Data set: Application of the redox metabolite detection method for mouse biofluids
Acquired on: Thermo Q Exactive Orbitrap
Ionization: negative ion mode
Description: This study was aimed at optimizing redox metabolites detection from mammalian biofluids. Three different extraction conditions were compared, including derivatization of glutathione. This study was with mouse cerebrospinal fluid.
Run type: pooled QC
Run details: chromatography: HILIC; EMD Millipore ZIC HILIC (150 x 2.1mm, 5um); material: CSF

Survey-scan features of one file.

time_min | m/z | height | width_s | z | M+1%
11.94 | 294.994 | 2.5e4 | 12 | - | -
11.98 | 89.024 | 4.0e5 | 15 | 1 | 4
11.98 | 129.019 | 3.8e5 | 11 | - | -
11.98 | 86.025 | 2.4e4 | 205 | - | -
12.01 | 111.009 | 2.9e5 | 22 | - | -
12.01 | 134.047 | 3.2e4 | 26 | - | -
12.05 | 110.025 | 2.6e5 | 15 | 1 | 7
12.05 | 213.982 | 1.5e5 | 24 | - | -
12.05 | 96.977 | 8.4e4 | 24 | - | -
12.05 | 200.986 | 6.3e4 | 31 | - | -
12.05 | 213.002 | 2.9e4 | 22 | - | -
12.05 | 125.061 | 2.5e4 | 83 | - | -
12.05 | 288.918 | 2.5e4 | 20 | - | -
12.08 | 197.977 | 6.5e4 | 20 | - | -
12.08 | 192.023 | 4.6e4 | 31 | - | -
12.12 | 110.991 | 8.7e4 | 24 | - | -
12.12 | 197.994 | 5.9e4 | 20 | - | -
12.12 | 231.000 | 3.2e4 | 22 | - | -
12.14 | 365.926 | 2.3e4 | 13 | - | -
12.16 | 122.991 | 1.6e5 | 24 | - | -
12.16 | 197.996 | 8.8e4 | 22 | - | -
12.16 | 124.994 | 3.8e4 | 24 | - | -
12.16 | 234.984 | 2.3e4 | 29 | - | -
12.19 | 115.076 | 4.1e5 | 68 | - | -
12.19 | 152.989 | 3.9e5 | 24 | - | -
12.19 | 129.019 | 3.1e5 | 9 | - | -
12.19 | 106.996 | 1.9e5 | 24 | - | -
12.19 | 123.999 | 1.7e5 | 22 | - | -
12.19 | 219.969 | 1.4e5 | 24 | - | -
12.19 | 108.004 | 9.1e4 | 24 | - | -
12.19 | 259.961 | 8.4e4 | 19 | - | -
12.19 | 107.991 | 5.3e4 | 24 | - | -
12.19 | 212.002 | 4.0e4 | 50 | - | -
12.19 | 224.083 | 3.5e4 | 22 | - | -
12.19 | 253.944 | 3.3e4 | 18 | - | -
12.19 | 135.986 | 2.9e4 | 20 | - | -
12.19 | 357.065 | 2.7e4 | 11 | - | -
12.19 | 199.008 | 2.6e4 | 28 | - | -
12.23 | 198.986 | 9.8e4 | 22 | - | -
12.23 | 458.903 | 9.4e4 | 32 | 1 | 19
12.23 | 151.994 | 8.1e4 | 22 | - | -
12.23 | 325.933 | 4.5e4 | 19 | - | -
12.23 | 121.041 | 3.5e4 | 31 | - | -
12.23 | 139.077 | 2.3e4 | 13 | - | -
12.23 | 382.965 | 2.3e4 | 22 | - | -
12.25 | 395.969 | 3.5e4 | 7 | - | -
12.27 | 383.986 | 4.1e4 | 11 | - | -
12.27 | 108.022 | 2.3e4 | 9 | - | -
12.30 | 111.009 | 2.5e5 | 108 | - | -
12.30 | 460.900 | 4.8e4 | 32 | - | -
12.30 | 116.080 | 3.8e4 | 325 | - | -
12.30 | 154.087 | 3.2e4 | 44 | - | -
12.30 | 432.126 | 3.1e4 | 12 | - | -
12.30 | 294.180 | 2.7e4 | 8 | - | -
12.34 | 129.019 | 4.1e5 | 9 | 1 | 7
12.34 | 135.030 | 3.1e5 | 33 | - | -
12.34 | 110.025 | 2.9e5 | 26 | - | -
12.34 | 198.954 | 7.0e4 | 275 | - | -
12.38 | 173.009 | 2.0e5 | 22 | - | -
12.38 | 158.944 | 3.0e4 | 48 | - | -
12.38 | 179.989 | 2.7e4 | 42 | - | -
12.38 | 152.981 | 2.6e4 | 33 | - | -
12.38 | 96.009 | 2.5e4 | 120 | - | -
12.38 | 141.056 | 2.5e4 | 31 | - | -
12.38 | 233.191 | 2.3e4 | 18 | - | -
12.45 | 129.019 | 4.0e5 | 50 | - | -
12.45 | 90.971 | 2.4e5 | 53 | - | -
12.45 | 169.087 | 4.6e4 | 55 | - | -
12.45 | 167.038 | 2.9e4 | 26 | - | -
12.45 | 187.061 | 2.5e4 | 94 | - | -
12.49 | 129.092 | 1.7e5 | 11 | - | -
12.49 | 140.978 | 1.2e5 | 53 | - | -
12.49 | 306.985 | 4.0e4 | 4 | - | -
12.49 | 220.936 | 3.7e4 | 13 | - | -
12.49 | 133.066 | 2.6e4 | 33 | - | -
12.56 | 93.035 | 1.8e5 | 79 | - | -
12.56 | 116.983 | 1.3e5 | 13 | - | -
12.56 | 223.134 | 2.5e4 | 8 | - | -
12.60 | 216.015 | 1.7e5 | 26 | - | -
12.60 | 105.019 | 1.3e5 | 44 | - | -
12.60 | 125.024 | 4.8e4 | 68 | - | -
12.60 | 405.043 | 2.3e4 | 17 | - | -
12.63 | 172.025 | 6.6e4 | 22 | - | -
12.63 | 93.019 | 3.9e4 | 28 | - | -
12.67 | 224.916 | 2.9e4 | 37 | - | -
12.67 | 134.047 | 2.6e4 | 18 | - | -
12.71 | 235.121 | 3.8e4 | 18 | - | -
12.71 | 112.988 | 3.0e4 | 112 | - | -
12.71 | 148.033 | 2.5e4 | 13 | - | -
12.71 | 138.965 | 2.4e4 | 20 | - | -
12.71 | 238.870 | 2.4e4 | 18 | - | -
12.74 | 312.036 | 2.7e4 | 9 | - | -
12.78 | 90.971 | 2.2e5 | 7 | - | -
12.78 | 229.959 | 5.8e4 | 21 | - | -
12.81 | 240.871 | 3.3e4 | 15 | - | -
12.81 | 96.985 | 2.6e4 | 116 | - | -
12.81 | 149.061 | 2.5e4 | 33 | - | -
12.85 | 188.954 | 2.4e4 | 33 | - | -
12.89 | 115.076 | 3.8e5 | 33 | - | -
12.89 | 89.024 | 3.8e5 | 7 | - | -
